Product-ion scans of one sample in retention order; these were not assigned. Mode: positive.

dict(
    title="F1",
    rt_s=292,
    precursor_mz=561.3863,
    x=[97.1030,123.0791,125.0972,138.0630,139.0768,157.0856,171.1013,227.1258,228.1295,261.1086,267.1602,319.1895,321.1942,355.2122,363.2102,369.2299,379.2000,387.2381,415.2355,421.2594,423.2467,447.2681,463.2608,505.3121,543.3221,544.3223,545.3455,559.3255],
    rel_int=[278,261,298,263,258,412,624,618,295,303,301,406,261,449,799,255,306,346,369,332,269,312,280,246,272,249,295,999]
)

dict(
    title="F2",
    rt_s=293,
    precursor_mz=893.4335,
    x=[72.8960,117.0337,131.0851,137.0603,145.0302,163.0765,175.0773,177.0547,178.0621,193.1239,199.0252,203.1048,219.1401,235.1506,258.1335,285.1110,294.0913,307.1568,321.1636,355.1247,419.2404,516.2690,536.3362,575.3007,577.3224,661.3737,681.4010,893.4429],
    rel_int=[155,264,202,439,623,164,184,999,331,179,155,177,207,204,159,187,224,174,192,234,167,219,204,197,224,204,162,189]
)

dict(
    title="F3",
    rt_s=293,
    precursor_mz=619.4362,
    x=[125.0988,125.1149,135.0838,165.1297,188.1120,195.1699,237.1409,247.1350,273.1246,283.1194,288.2078,316.2929,319.1902,335.2070,337.1974,363.2151,365.1356,393.2379,417.2600,418.2588,429.2677,460.2939,503.2814,555.3218,561.2687,563.3421,617.2818,617.3558],
    rel_int=[284,206,287,206,206,255,219,210,200,193,190,264,216,245,245,248,210,248,297,232,222,210,274,193,197,268,190,999]
)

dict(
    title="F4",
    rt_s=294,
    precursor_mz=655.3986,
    x=[121.0821,122.0622,159.1193,163.1118,165.0910,173.0287,173.0904,175.0698,217.0723,243.1433,255.1363,261.1073,267.1246,317.1498,335.1217,345.1617,346.2109,353.2323,361.2331,367.2426,435.2303,437.2125,467.2254,485.1352,651.3361,651.3840,653.3515,653.4305],
    rel_int=[269,243,273,378,264,248,294,260,248,437,386,269,285,252,248,252,235,365,239,332,298,281,382,243,248,315,999,260]
)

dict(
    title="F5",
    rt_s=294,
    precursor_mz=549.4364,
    x=[55.9608,121.1026,125.0973,151.0421,151.0690,171.1038,193.1190,205.0885,223.0985,227.1331,245.1398,250.1450,267.1521,279.1542,291.1644,307.1676,321.1962,335.1788,337.1999,363.2266,365.1881,369.2286,380.1743,387.2322,405.2495,491.3256,546.3276,547.3618],
    rel_int=[77,100,114,76,111,93,127,81,88,76,87,75,79,91,81,120,84,106,84,95,101,82,96,93,92,77,127,999]
)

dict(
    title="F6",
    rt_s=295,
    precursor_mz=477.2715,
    x=[95.0499,99.0424,100.0499,107.0842,119.0854,133.0692,169.1066,173.0967,189.1309,191.0985,193.1640,205.1653,224.1644,266.1828,289.1464,317.1702,333.1781,361.1692,377.2061,389.1992,405.1984,406.2061,433.2293,433.2881,474.2556,475.2722,475.2992,477.2682],
    rel_int=[83,130,80,75,114,77,75,83,76,112,84,79,138,76,119,357,366,85,112,87,999,354,93,123,81,158,150,207]
)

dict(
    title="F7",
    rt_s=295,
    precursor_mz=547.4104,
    x=[95.0859,105.0693,121.9062,125.0951,149.0981,154.0902,171.1037,217.1441,227.1280,227.1705,233.1201,249.1441,295.1839,307.1529,335.1944,359.2410,369.2258,370.2684,371.2357,387.2366,388.2434,431.2769,433.2815,449.2926,489.3178,529.3279,531.3578,545.3444],
    rel_int=[216,232,199,562,174,255,232,338,429,282,177,205,210,249,188,332,321,216,199,368,191,205,241,199,194,180,277,999]
)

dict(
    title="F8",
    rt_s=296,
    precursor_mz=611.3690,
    x=[107.0857,125.0963,139.0696,171.1031,175.0393,193.0821,197.0787,209.0848,211.0936,213.1133,227.1290,228.1281,229.1286,245.1353,249.1069,267.1632,305.1660,375.2071,401.2141,415.2208,423.1964,424.2019,425.1929,437.2134,438.2118,565.4672,586.2239,609.3267],
    rel_int=[150,255,146,192,98,101,110,126,575,239,251,145,97,97,105,117,113,105,156,132,999,309,116,533,240,97,97,173]
)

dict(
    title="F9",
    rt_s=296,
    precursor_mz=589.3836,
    x=[97.0999,107.0828,111.0819,112.0814,125.0966,139.0760,153.0922,157.0854,171.1021,189.1152,213.1106,227.1282,228.1306,245.1386,365.1968,379.2063,383.2069,384.2074,397.2211,398.2267,401.2185,402.2203,415.2306,535.2816,553.3005,554.2992,571.3107,572.3167],
    rel_int=[165,98,161,78,255,143,180,175,557,82,472,999,395,143,114,83,390,138,272,133,354,87,164,164,198,93,171,79]
)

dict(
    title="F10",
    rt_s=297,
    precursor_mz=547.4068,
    x=[95.0819,97.0630,107.0845,123.0844,125.0937,133.1007,149.0810,191.1084,206.1604,218.1378,225.1159,227.1258,233.1067,261.1438,267.1585,283.0759,291.1591,357.2033,359.2453,365.2212,430.2747,431.2768,449.2874,511.3297,529.3503,544.3549,545.3434,545.4022],
    rel_int=[300,307,296,230,380,446,254,327,234,227,284,257,234,327,327,230,280,269,238,311,261,292,415,284,315,246,999,311]
)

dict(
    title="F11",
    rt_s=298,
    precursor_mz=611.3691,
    x=[105.0689,109.1025,125.0976,139.0745,145.1054,157.0870,191.1078,197.0777,211.0932,212.1002,213.1123,227.1302,249.1007,249.1451,267.1620,293.1674,333.2169,371.1710,393.2188,401.2144,423.1998,424.2018,437.2170,437.2603,441.1981,557.2984,609.3084,609.3616],
    rel_int=[161,243,233,206,181,226,198,439,999,211,270,273,253,161,300,191,213,186,173,203,932,374,900,201,198,173,303,312]
)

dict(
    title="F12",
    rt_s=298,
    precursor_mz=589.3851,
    x=[97.1013,107.0847,125.0977,153.0959,157.0856,171.1016,172.1054,203.1034,213.1131,227.1269,228.1328,233.1164,245.1359,331.1475,333.1969,353.2002,383.2058,384.2018,387.2471,397.2213,401.2160,402.2152,415.2335,416.2292,535.2797,571.3058,587.3301,587.3652],
    rel_int=[166,104,402,221,355,300,105,187,348,999,308,118,129,107,132,115,320,147,122,144,539,134,142,151,210,138,127,171]
)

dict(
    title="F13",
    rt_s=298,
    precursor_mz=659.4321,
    x=[109.0997,117.0700,121.1023,125.0959,145.0977,149.0925,155.1015,163.1086,171.0987,175.1153,191.1051,209.1197,227.1284,233.1086,245.1411,265.1426,283.1476,333.1982,351.2135,415.2280,435.2393,453.2495,471.2668,472.2632,479.2490,559.3267,597.3412,657.3533],
    rel_int=[240,227,248,320,305,225,204,219,201,214,217,222,999,194,209,222,302,217,214,284,374,248,209,194,219,194,196,206]
)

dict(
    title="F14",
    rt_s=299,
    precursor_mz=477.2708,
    x=[99.0560,107.0854,131.0910,139.1120,145.0589,149.0808,163.0413,171.1116,177.0899,208.1343,224.1658,244.1809,245.2043,251.1657,261.1113,290.1984,302.0083,333.1772,334.1847,361.2365,376.7083,379.1875,383.1813,405.2018,406.2074,433.2213,475.2532,475.2957],
    rel_int=[121,176,117,113,140,117,115,121,125,115,182,132,134,157,257,132,117,242,163,132,125,144,125,999,303,125,270,395]
)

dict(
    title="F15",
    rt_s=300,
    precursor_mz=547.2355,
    x=[134.0138,157.1028,167.0675,171.0999,189.1449,199.1476,227.1270,261.1021,267.1568,279.1554,303.1144,305.2133,319.1859,338.9587,345.2000,361.1958,364.2182,401.7466,429.2574,431.2736,449.2783,483.3500,527.3279,529.3506,531.3776,544.3381,545.2737,545.3438],
    rel_int=[242,226,230,293,234,254,238,381,365,238,226,242,230,234,321,313,345,242,602,420,242,234,285,281,281,388,329,999]
)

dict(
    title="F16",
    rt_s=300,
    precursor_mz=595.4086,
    x=[111.0828,125.0961,183.0979,195.1397,219.2182,227.1266,245.1409,345.1778,351.2101,353.2285,375.2221,377.1934,388.2325,403.1992,407.2432,408.2398,409.2181,417.2545,435.2537,437.2119,437.2751,439.2308,477.2575,495.2615,575.3183,593.2995,593.3428,593.4078],
    rel_int=[251,588,363,255,260,446,298,251,454,472,294,385,264,294,303,515,999,376,398,692,446,497,355,316,398,446,619,260]
)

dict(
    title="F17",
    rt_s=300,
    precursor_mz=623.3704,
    x=[99.9685,105.0701,123.0818,125.0995,149.0974,165.0883,172.0989,177.0487,181.1220,186.8137,209.0781,243.1069,279.1965,307.1836,311.8286,337.2375,351.1203,351.1740,365.2463,407.2416,435.1993,436.1973,437.2143,438.2166,579.3125,620.3688,621.3323,621.3984],
    rel_int=[245,303,245,448,245,307,236,332,357,228,580,257,282,274,286,336,336,257,228,373,999,481,767,307,294,431,518,792]
)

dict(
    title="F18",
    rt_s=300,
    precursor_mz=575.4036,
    x=[97.1011,107.0866,125.0968,135.0792,143.1088,151.0750,153.0901,171.1024,172.1085,189.1119,193.1241,227.1282,229.1295,245.1409,246.1413,277.1812,295.1895,369.2315,370.2332,371.2300,387.2388,388.2395,397.2230,398.2330,415.2274,539.3176,557.3312,573.3051],
    rel_int=[232,293,726,249,148,133,281,999,141,152,134,996,126,582,138,139,153,398,139,135,497,204,209,121,349,149,225,197]
)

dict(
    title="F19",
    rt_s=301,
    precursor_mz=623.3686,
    x=[109.0660,113.0939,118.9689,123.0831,133.0983,154.0582,169.0844,171.0999,180.1100,183.1033,209.0750,227.1294,233.1924,237.2118,249.1528,259.1382,261.1138,301.1242,303.2120,435.1995,436.1996,437.2066,439.2160,453.2527,461.2791,620.3990,621.3444,621.3903],
    rel_int=[306,387,328,612,338,328,349,473,306,371,730,682,311,344,344,333,543,306,317,999,376,526,392,430,322,354,440,601]
)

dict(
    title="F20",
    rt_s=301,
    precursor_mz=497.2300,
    x=[83.9083,101.0590,107.0854,123.0835,129.0558,133.1015,168.0740,190.0976,209.1178,224.1289,229.0779,233.0797,234.0817,241.9765,255.0697,271.2060,280.1965,297.2067,341.2654,381.0989,382.0973,411.2926,420.3065,427.2943,450.3194,479.2100,483.2844,494.2971],
    rel_int=[264,264,470,264,260,289,279,255,269,274,260,999,333,299,255,260,269,264,264,593,352,289,269,323,264,279,260,348]
)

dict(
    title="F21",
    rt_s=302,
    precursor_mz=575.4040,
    x=[97.1012,107.0848,125.0960,147.0390,153.0917,171.1022,191.1161,193.1196,195.1378,227.1284,245.1429,249.1415,275.1948,293.2086,295.1858,335.1751,363.1151,363.2104,367.2356,387.2363,391.2654,397.2133,400.2332,415.2298,461.2548,539.3239,557.3279,573.3328],
    rel_int=[453,253,541,189,450,774,189,337,228,999,366,187,287,266,205,191,207,209,244,664,212,337,214,387,203,269,287,362]
)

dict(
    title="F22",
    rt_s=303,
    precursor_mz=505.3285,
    x=[65.0690,67.0260,105.0685,125.0958,134.0690,147.1403,151.1162,166.0756,175.1118,176.1177,177.1655,259.1687,267.1668,289.1429,317.1735,317.2149,318.1745,319.7793,366.2398,389.1599,395.4498,403.2091,433.2255,445.2588,486.3024,487.2760,487.3389,503.3264],
    rel_int=[80,73,169,96,82,75,75,82,81,77,77,81,84,93,999,74,267,77,78,109,89,77,74,100,102,91,95,391]
)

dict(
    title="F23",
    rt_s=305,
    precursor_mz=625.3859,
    x=[105.0674,125.0978,161.1346,171.1013,181.1251,189.1180,211.0939,212.0986,217.0971,227.1265,228.1234,237.1041,251.1233,283.1418,334.2054,365.1380,371.1013,415.2295,416.2401,419.2380,437.2153,438.2173,439.2165,440.2328,456.2237,472.7015,622.3569,623.3378],
    rel_int=[34,170,45,121,32,39,381,59,32,175,64,38,55,46,41,37,33,136,75,35,999,300,48,41,39,50,39,51]
)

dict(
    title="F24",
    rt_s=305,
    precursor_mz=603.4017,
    x=[97.1014,107.0828,109.1025,125.0961,126.0997,135.0793,153.0904,171.1015,172.1063,227.1271,228.1311,229.1332,245.1390,365.1296,379.2097,397.2227,398.2263,399.2267,415.2323,416.2342,417.2473,549.3041,550.3040,567.3125,568.3120,585.3292,586.3293,601.3622],
    rel_int=[101,80,51,371,50,68,188,463,44,999,111,40,113,36,81,553,146,40,451,215,37,73,48,147,42,125,54,45]
)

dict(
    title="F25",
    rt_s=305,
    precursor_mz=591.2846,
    x=[115.0544,122.0363,128.0640,129.0701,131.0799,137.0589,138.0611,145.0658,146.0341,151.0743,160.0531,161.0581,163.0728,167.1082,171.0774,174.0676,175.0737,189.0898,190.0230,201.0578,203.1065,205.0493,206.0508,247.0620,275.1310,304.1886,379.2037,589.3384],
    rel_int=[125,221,95,155,114,999,149,100,116,94,179,210,104,103,227,155,434,302,149,108,352,478,153,129,116,102,111,293]
)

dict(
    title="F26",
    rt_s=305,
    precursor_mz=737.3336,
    x=[105.0632,123.0812,125.0948,137.0576,157.0985,161.1371,177.0556,181.1224,211.0958,227.1239,231.1376,286.0545,309.1638,335.1454,339.1715,353.2349,365.2216,419.2428,437.2113,455.2605,489.2776,539.2504,543.1946,561.3417,734.4633,735.3614,735.4164,735.4723],
    rel_int=[405,519,999,892,613,601,715,595,430,436,632,398,436,506,455,474,405,588,411,556,424,443,746,449,740,544,417,632]
)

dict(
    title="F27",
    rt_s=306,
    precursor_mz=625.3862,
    x=[97.1008,107.0886,125.0966,125.1173,131.0879,153.0904,171.1024,209.2545,211.0940,212.0964,227.1274,228.1296,229.0958,251.1286,266.1634,278.1430,333.2044,352.1746,381.1905,415.2299,417.2341,437.2152,438.2168,439.2175,451.2311,623.3141,623.3646,623.3915],
    rel_int=[70,54,209,37,40,64,204,40,589,70,267,42,51,63,38,37,38,51,41,66,48,999,186,65,43,69,41,81]
)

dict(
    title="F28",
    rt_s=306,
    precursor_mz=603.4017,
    x=[73.8791,97.1016,107.0856,125.0964,126.1005,135.0825,153.0920,163.0725,171.1016,172.1054,189.1143,190.1130,227.1273,228.1302,241.1415,245.1382,305.1722,323.1871,333.2083,379.2118,397.2206,398.2254,415.2332,416.2386,549.3047,567.3135,585.3252,601.3698],
    rel_int=[55,184,85,507,60,59,400,78,564,110,73,54,999,262,98,148,66,55,58,86,511,118,447,160,89,139,112,132]
)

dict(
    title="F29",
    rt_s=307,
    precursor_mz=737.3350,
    x=[117.0700,138.0585,177.0474,207.1255,225.1013,227.1222,233.0793,235.1916,259.1636,261.1040,267.1227,267.1512,275.1333,340.1934,340.2521,354.2323,367.1592,368.1671,482.2530,543.1970,555.3472,579.3526,581.2809,622.4095,691.3525,733.3815,734.4846,735.4356],
    rel_int=[525,637,930,594,525,542,956,517,827,835,517,706,689,818,517,706,568,655,784,999,560,551,517,542,568,629,835,724]
)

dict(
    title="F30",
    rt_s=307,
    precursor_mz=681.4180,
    x=[125.0962,149.1347,153.0889,163.1429,175.1057,177.0911,184.0771,191.1382,203.1369,205.8726,211.0953,249.1152,259.1389,262.2333,267.1210,315.1700,317.2067,342.2912,367.2088,423.2362,424.2434,437.2102,488.5843,493.2349,494.2439,678.4554,679.3506,679.3994],
    rel_int=[384,327,296,281,251,235,479,228,338,224,300,304,228,353,543,247,243,239,292,292,254,353,232,999,277,239,273,566]
)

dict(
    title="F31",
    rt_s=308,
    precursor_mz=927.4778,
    x=[117.0710,123.0904,129.0650,143.0865,157.1041,169.0982,185.0918,205.1127,228.1459,248.1558,289.1731,351.2029,353.1759,371.1651,391.2473,426.2346,447.2095,531.3613,567.2496,627.2789,628.2729,683.3610,748.3271,807.3468,808.3185,867.3574,868.3710,925.4558],
    rel_int=[322,250,272,496,288,231,303,295,242,242,265,250,235,257,409,284,288,246,314,386,235,250,280,352,250,999,344,276]
)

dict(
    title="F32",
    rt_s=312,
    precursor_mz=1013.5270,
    x=[119.0834,143.0755,145.0981,179.0904,181.1215,209.1153,227.1427,229.1384,233.1129,267.1218,331.2054,343.2304,351.2154,391.2242,451.2460,513.2795,593.2800,653.3033,654.3069,703.2368,713.3215,773.3415,833.3630,834.3715,893.3837,894.3805,953.3971,954.4077],
    rel_int=[396,608,418,543,467,369,429,364,445,478,706,402,380,494,494,391,434,494,386,402,380,825,472,603,999,538,733,369]
)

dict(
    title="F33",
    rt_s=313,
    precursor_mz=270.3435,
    x=[51.9075,71.9975,98.0650,110.9954,120.0844,135.1675,145.1022,147.1212,151.1499,156.1779,157.1840,158.1900,158.9992,159.1877,172.2113,181.0508,184.2084,212.0904,217.0773,227.1260,228.2452,237.1172,268.1009],
    rel_int=[343,333,434,474,424,283,545,303,545,505,474,999,323,646,454,252,303,484,373,555,363,424,484]
)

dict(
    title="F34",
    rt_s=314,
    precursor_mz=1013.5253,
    x=[115.0522,117.0693,124.9974,131.0848,175.0358,177.0886,185.0825,201.1282,251.1394,289.1807,291.1634,331.2114,385.2256,391.2261,451.2457,503.2257,511.2675,593.2709,635.3811,701.4230,713.3150,773.3354,833.3557,834.3498,893.3713,894.3874,953.4072,954.4171],
    rel_int=[310,276,333,428,291,238,352,344,318,235,318,378,276,242,272,291,269,246,265,235,261,409,500,246,999,280,458,579]
)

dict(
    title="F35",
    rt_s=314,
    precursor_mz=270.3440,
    x=[88.0644,105.0702,111.0436,120.0800,141.0727,149.0013,152.0754,156.1709,158.1897,158.9941,159.1897,161.1982,175.1568,183.8333,196.1802,223.0804,251.1470,254.2865,268.1822],
    rel_int=[158,128,246,189,207,158,167,145,999,97,106,141,145,207,163,158,128,154,180]
)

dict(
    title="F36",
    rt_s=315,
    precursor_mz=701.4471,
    x=[105.0715,119.0829,123.0794,155.1140,165.1186,183.0657,189.1284,193.8863,199.1184,247.1712,249.1122,303.1880,365.1125,385.2343,393.2770,403.1631,433.2674,461.2614,477.2882,503.2792,515.3470,539.3210,597.9252,679.8102,682.4054,698.3766,699.3525,699.4507],
    rel_int=[412,587,594,378,365,412,371,365,412,378,378,385,391,432,405,378,445,371,560,418,391,999,405,432,371,763,513,614]
)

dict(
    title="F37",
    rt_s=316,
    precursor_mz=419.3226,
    x=[52.9268,91.0564,91.1019,95.0848,107.0812,118.9363,122.0578,124.0851,149.0690,157.0940,170.0804,171.0945,221.1892,225.0714,231.1591,234.1589,239.1243,241.0092,252.1403,253.2024,284.0608,310.0436,317.1002,330.2036,402.2646,406.9124,417.2379,417.2518],
    rel_int=[516,516,629,999,573,539,539,516,584,539,539,573,561,516,527,539,606,561,573,640,539,561,573,539,842,595,640,797]
)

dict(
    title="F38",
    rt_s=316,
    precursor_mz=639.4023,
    x=[109.0661,111.0820,121.0612,131.0825,145.0995,147.0486,163.1123,211.1557,223.0236,225.1079,227.1270,235.0971,249.1119,251.1309,275.1465,277.1722,280.1286,337.2716,347.2163,383.2668,419.2519,427.2345,451.2166,452.2391,597.3529,636.3774,637.3349,637.3719],
    rel_int=[482,428,612,462,510,496,557,401,401,619,591,571,428,571,401,503,394,598,489,421,585,489,564,469,414,782,693,999]
)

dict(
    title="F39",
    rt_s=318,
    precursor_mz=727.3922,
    x=[121.0956,123.0814,134.0988,147.1148,169.1013,171.1003,173.1312,175.1101,201.1516,211.0935,225.1640,227.1239,235.1304,245.1352,259.1346,285.1799,305.1225,337.1034,338.1070,379.2555,409.2215,411.2316,412.2427,413.2357,427.1993,547.2476,667.2962,725.3718],
    rel_int=[120,140,153,127,201,175,118,122,181,223,263,230,113,125,112,220,130,303,206,148,137,999,433,313,148,185,223,140]
)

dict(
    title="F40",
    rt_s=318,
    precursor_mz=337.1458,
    x=[71.0657,97.0573,103.0547,105.0352,142.1730,147.9810,149.0590,149.0861,150.0686,160.9928,161.9943,162.9981,164.9813,165.0178,179.0023,179.0387,179.1026,180.0053,187.0039,191.0749,197.0025,199.1490,201.0115,222.1544,223.1277,225.1252,250.0513,267.0627],
    rel_int=[466,381,339,999,423,347,753,508,474,838,652,423,373,449,516,390,356,347,373,406,381,347,364,550,474,432,364,373]
)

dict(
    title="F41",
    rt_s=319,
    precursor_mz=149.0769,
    x=[74.0039,104.8908,105.0118,105.0337,106.0376],
    rel_int=[36,32,38,999,150]
)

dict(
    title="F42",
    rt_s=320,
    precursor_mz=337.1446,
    x=[81.9364,105.0342,105.0715,106.0376,110.0693,119.0819,147.0465,147.9884,149.0629,150.0764,155.0794,160.9914,161.0948,161.9947,162.2021,164.9830,165.0689,165.9950,187.0205,197.0120,200.1608,217.0884,236.2025,246.8014,249.0401,268.0521,319.1294,328.0613],
    rel_int=[535,999,619,595,488,452,678,607,476,571,571,476,488,488,452,619,476,476,500,832,583,452,595,523,464,583,535,523]
)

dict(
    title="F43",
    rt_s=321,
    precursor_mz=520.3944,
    x=[104.1102,105.0680,107.0852,122.1061,125.0017,128.0728,145.1019,159.1180,184.0722,184.1298,185.0730,185.1336,189.0881,215.1825,218.0830,227.0585,249.1473,289.1170,289.1508,337.0978,359.2639,363.2136,502.2957,517.3126,517.3547,518.2762,518.3150,518.3743],
    rel_int=[75,74,112,70,131,81,96,107,999,74,184,67,74,80,82,93,72,69,75,90,73,75,72,82,74,82,297,99]
)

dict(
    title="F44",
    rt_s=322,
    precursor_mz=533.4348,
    x=[72.9199,105.0716,121.1031,135.0808,145.0964,153.0921,156.0936,184.0704,193.1159,195.1090,227.1735,249.1458,261.1130,261.2036,277.1787,291.1582,307.1512,337.1098,344.2213,345.2008,417.2663,421.2443,421.2933,475.2999,515.3622,529.9089,531.2829,531.3627],
    rel_int=[114,165,116,135,112,121,110,143,131,118,114,118,125,121,155,116,114,157,155,137,125,133,141,157,129,123,131,999]
)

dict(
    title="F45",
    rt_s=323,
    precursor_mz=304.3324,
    x=[91.0562,93.0620,103.0577,105.0312,109.1010,117.0671,119.0425,120.0797,134.9429,160.0813,165.0659,167.1747,176.8210,183.0922,191.1104,204.0559,210.8927,211.9538,212.2372,213.2381,226.1734,237.0492,244.1308,246.1389,258.1720,264.0457,269.1333,286.1425],
    rel_int=[198,91,93,52,54,50,60,63,54,52,60,59,67,91,50,54,53,63,999,203,53,59,72,50,70,70,61,52]
)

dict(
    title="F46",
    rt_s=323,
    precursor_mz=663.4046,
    x=[95.0847,105.0720,127.1113,167.1076,171.1009,191.1076,209.1152,211.0920,235.2127,249.1066,271.9363,331.1797,335.2215,337.1007,347.2253,349.1902,365.1338,365.1740,371.1782,419.2187,437.2149,475.2253,475.3028,476.2363,509.3143,661.3836,661.4232,663.4124],
    rel_int=[322,288,204,261,197,264,234,209,252,999,197,255,204,310,295,273,252,237,231,204,413,698,234,216,200,461,419,474]
)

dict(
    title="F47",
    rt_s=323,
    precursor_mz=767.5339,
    x=[125.0940,127.0751,141.1480,147.1136,154.1222,179.1050,195.0996,211.0934,227.1303,247.1602,251.1275,265.1422,353.2281,354.2231,367.2046,397.2547,437.2101,450.2527,511.3336,579.3414,580.3351,580.3679,595.3218,747.4995,751.4500,764.4352,764.4521,765.4386],
    rel_int=[329,254,250,329,354,254,383,437,462,258,266,316,999,266,391,275,603,266,283,903,279,258,325,329,287,425,300,745]
)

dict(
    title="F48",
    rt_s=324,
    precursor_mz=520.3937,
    x=[95.0828,97.0611,98.9849,104.1068,124.9992,166.0644,184.0734,185.0764,215.1481,337.2746,502.3295,517.2985,517.3815,518.3148,518.3883],
    rel_int=[33,32,52,123,205,103,999,94,32,74,49,42,48,39,33]
)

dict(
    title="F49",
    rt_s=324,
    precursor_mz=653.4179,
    x=[105.0691,135.1155,143.0847,161.0993,173.1367,195.0985,199.1291,209.1180,211.0951,227.1273,237.1870,261.1102,267.1275,331.1435,335.2149,336.2157,337.1056,337.2391,338.1060,339.2484,340.1915,347.1956,417.2172,437.2143,465.2410,511.2647,651.3640,651.4254],
    rel_int=[76,76,100,74,74,75,62,61,84,84,111,76,76,61,132,65,999,263,296,343,71,61,71,90,116,71,130,71]
)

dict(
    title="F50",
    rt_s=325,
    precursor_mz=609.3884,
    x=[76.9545,95.0459,123.0814,151.0786,157.1038,191.1034,195.1010,205.1167,207.0923,207.1180,211.0907,222.1174,227.1277,228.1416,249.1053,265.1357,311.2227,337.1031,337.2324,339.2536,347.2419,377.2058,415.2191,421.2189,591.3243,606.3548,606.4019,607.3585],
    rel_int=[267,254,438,245,250,337,280,298,320,267,364,250,486,267,254,333,320,745,276,889,289,272,276,999,412,508,307,504]
)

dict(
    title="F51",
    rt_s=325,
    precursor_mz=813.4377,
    x=[109.0968,117.0677,117.1022,157.1013,181.0851,195.1095,209.1419,219.1486,251.1927,299.9207,311.2040,342.1986,368.1692,453.2367,483.2470,513.2533,544.3284,573.2592,621.4022,629.3488,693.3145,753.3235,754.3207,810.5075,810.5214,811.4075,811.4703,813.4431],
    rel_int=[558,597,449,627,658,689,527,449,697,449,999,449,457,604,535,519,449,558,511,503,550,774,898,488,666,612,930,480]
)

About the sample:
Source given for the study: LapTop
Instrument: maXis
Study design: 47 runs from 96-well plate positions, measured on a maXis instrument.
Study: LapTop v2
